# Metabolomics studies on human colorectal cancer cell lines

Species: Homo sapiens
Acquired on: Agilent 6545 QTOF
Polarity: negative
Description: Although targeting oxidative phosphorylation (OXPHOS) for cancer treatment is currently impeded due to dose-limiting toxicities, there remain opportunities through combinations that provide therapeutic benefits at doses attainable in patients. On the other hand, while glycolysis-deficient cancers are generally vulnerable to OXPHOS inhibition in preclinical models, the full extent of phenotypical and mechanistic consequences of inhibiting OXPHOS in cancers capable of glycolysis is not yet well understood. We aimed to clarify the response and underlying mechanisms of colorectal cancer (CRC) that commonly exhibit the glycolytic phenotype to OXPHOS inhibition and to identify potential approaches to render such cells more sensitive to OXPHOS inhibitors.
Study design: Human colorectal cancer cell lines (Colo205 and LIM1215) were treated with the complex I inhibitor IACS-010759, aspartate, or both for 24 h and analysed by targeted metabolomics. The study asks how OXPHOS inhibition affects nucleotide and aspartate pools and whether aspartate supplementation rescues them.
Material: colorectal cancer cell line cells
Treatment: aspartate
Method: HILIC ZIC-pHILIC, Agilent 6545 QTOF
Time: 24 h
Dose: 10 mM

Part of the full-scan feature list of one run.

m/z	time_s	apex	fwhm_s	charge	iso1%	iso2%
342.025	125	2.5e4	3	1	26	-
342.047	125	1.5e4	4	-	-	-
483.733	125	1.4e4	5	3	93	-
418.078	126	3.3e5	5	1	17	3
435.083	126	3.2e5	7	1	24	5
234.004	126	2.3e5	10	1	14	2
435.104	126	1.9e5	7	-	-	-
252.015	126	1.4e5	16	1	22	-
234.023	126	1.3e5	10	-	-	-
416.090	126	1.2e5	5	-	-	-
373.082	126	9.9e4	6	1	22	-
329.092	126	9.9e4	6	-	-	-
434.100	126	9.9e4	5	-	-	-
190.014	126	9.0e4	11	1	13	-
326.030	126	8.4e4	7	1	18	-
616.065	126	7.9e4	5	-	-	-
799.133	126	7.7e4	5	1	51	13
252.034	126	7.3e4	16	-	-	-
433.066	126	6.7e4	7	-	-	-
389.076	126	6.5e4	5	1	24	-
146.024	126	6.0e4	10	1	12	-
373.103	126	5.5e4	6	1	23	-
817.145	126	5.4e4	5	1	49	14
329.113	126	5.1e4	6	-	-	-
708.093	126	5.0e4	5	2	43	-
190.031	126	4.8e4	11	-	-	-
634.076	126	4.7e4	7	1	53	-
326.050	126	4.5e4	7	-	-	-
717.102	126	3.9e4	4	2	63	-
508.065	126	3.7e4	5	2	40	-
389.099	126	3.3e4	5	-	-	-
517.068	126	3.1e4	5	2	46	-
146.039	126	3.0e4	11	1	10	-
617.083	126	3.0e4	5	-	-	-
608.105	126	2.8e4	4	2	62	-
138.019	126	2.8e4	7	-	-	-
372.099	126	2.6e4	4	-	-	-
516.571	126	2.4e4	5	-	-	-
599.153	126	2.4e4	4	1	39	-
726.106	126	2.4e4	5	-	-	-
1016.133	126	2.4e4	4	1	81	33
407.090	126	2.3e4	5	-	-	-
347.105	126	2.3e4	5	-	-	-
233.020	126	2.2e4	10	-	-	-
617.165	126	2.2e4	5	1	37	-
599.098	126	2.1e4	5	2	73	-
298.035	126	2.0e4	5	-	-	-
477.732	126	2.0e4	4	-	-	-
716.605	126	1.9e4	4	-	-	-
344.042	126	1.9e4	11	-	-	-
390.107	126	1.9e4	5	-	-	-
164.035	126	1.7e4	14	-	-	-
408.082	126	1.6e4	5	-	-	-
189.031	126	1.5e4	7	-	-	-
547.081	126	1.5e4	5	1	37	-
325.047	126	1.4e4	5	-	-	-
653.080	126	1.4e4	8	1	33	-
538.090	126	1.4e4	5	-	-	-
206.009	126	1.4e4	7	-	-	-
238.050	126	1.4e4	7	-	-	-
138.033	126	1.3e4	8	-	-	-
325.540	126	1.3e4	7	-	-	-
405.074	126	1.2e4	6	-	-	-
852.179	126	1.2e4	6	-	-	-
391.093	126	4.7e4	5	1	26	-
391.115	126	2.6e4	5	-	-	-
560.875	126	1.6e4	72	-	-	-
208.025	126	1.2e4	13	-	-	-
330.095	128	1.5e4	7	-	-	-
252.998	130	3.2e4	16	-	-	-
806.989	159	1.7e4	76	-	-	-
435.104	166	1.9e4	24	-	-	-
131.013	168	1.4e4	49	-	-	-
778.513	192	2.6e4	11	1	45	-
465.304	193	5.0e4	21	-	-	-
865.503	193	3.9e4	20	1	60	-
489.276	193	2.4e4	17	1	34	8
473.280	194	7.6e4	18	1	31	6
473.304	194	3.7e4	16	-	-	-
655.420	195	2.0e4	17	1	42	14
881.518	195	3.7e4	23	1	53	-
889.577	195	2.7e4	24	1	50	30
907.532	195	2.1e4	20	1	55	-
808.507	195	1.7e4	29	1	50	-
897.585	195	1.7e4	23	-	-	-
466.307	195	1.5e4	22	1	34	-
855.501	195	1.2e4	22	1	58	-
863.563	196	1.2e5	24	1	48	20
834.528	196	8.1e4	32	-	-	-
909.547	196	6.4e4	22	1	54	-
887.561	196	6.3e4	24	1	46	-
859.532	196	4.2e4	24	1	55	-
911.561	196	3.7e4	20	1	44	-
857.517	196	3.2e4	22	-	-	-
867.543	196	3.0e4	31	-	-	-
915.594	196	1.8e4	20	1	61	29
861.548	197	1.5e5	23	1	50	-
835.533	197	1.4e5	28	1	66	23
885.548	197	1.2e5	22	1	50	-
833.518	197	6.5e4	24	-	-	-
